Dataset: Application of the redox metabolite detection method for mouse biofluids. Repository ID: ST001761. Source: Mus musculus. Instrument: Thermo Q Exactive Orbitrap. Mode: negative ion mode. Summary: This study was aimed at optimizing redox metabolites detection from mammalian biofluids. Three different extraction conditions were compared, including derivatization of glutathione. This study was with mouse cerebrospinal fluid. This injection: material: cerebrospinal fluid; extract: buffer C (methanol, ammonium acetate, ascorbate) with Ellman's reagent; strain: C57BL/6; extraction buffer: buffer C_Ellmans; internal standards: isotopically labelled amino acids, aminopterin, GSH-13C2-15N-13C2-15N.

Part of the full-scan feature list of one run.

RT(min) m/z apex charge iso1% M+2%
9.27 182.009 6.5e5 - - -
9.27 535.075 3.9e5 - - -
9.27 121.030 3.8e5 - - -
9.27 407.013 3.1e5 - - -
9.27 300.040 2.9e5 - - -
9.27 373.028 2.3e5 - - -
9.27 233.155 1.5e5 - - -
9.27 517.141 1.5e5 - - -
9.27 473.185 1.5e5 - - -
9.30 229.987 9.0e5 - - -
9.30 260.993 7.6e5 1 9 6
9.30 276.987 5.9e5 - - -
9.30 128.036 5.5e5 - - -
9.30 350.976 3.4e5 - - -
9.30 155.993 3.3e5 - - -
9.30 364.991 3.3e5 - - -
9.30 321.985 3.1e5 - - -
9.30 275.013 3.1e5 - - -
9.30 416.947 3.0e5 - - -
9.30 539.025 2.1e5 - - -
9.30 365.993 2.0e5 - - -
9.30 566.041 2.0e5 - - -
9.30 142.999 2.0e5 - - -
9.30 592.981 1.9e5 - - -
9.30 261.981 1.7e5 - - -
9.30 394.053 1.7e5 1 13 -
9.30 339.959 1.6e5 - - -
9.30 534.958 1.4e5 - - -
9.30 277.996 1.4e5 - - -
9.32 533.059 2.8e5 - - -
9.32 332.063 1.3e5 - - -
9.32 625.951 1.1e5 - - -
9.32 362.993 7.8e4 - - -
9.32 398.956 7.5e4 - - -
9.32 614.964 5.7e4 - - -
9.32 410.959 5.7e4 - - -
9.32 127.051 3.7e5 - - -
9.32 265.148 2.3e5 - - -
9.32 161.009 2.1e5 - - -
9.32 154.999 2.0e5 - - -
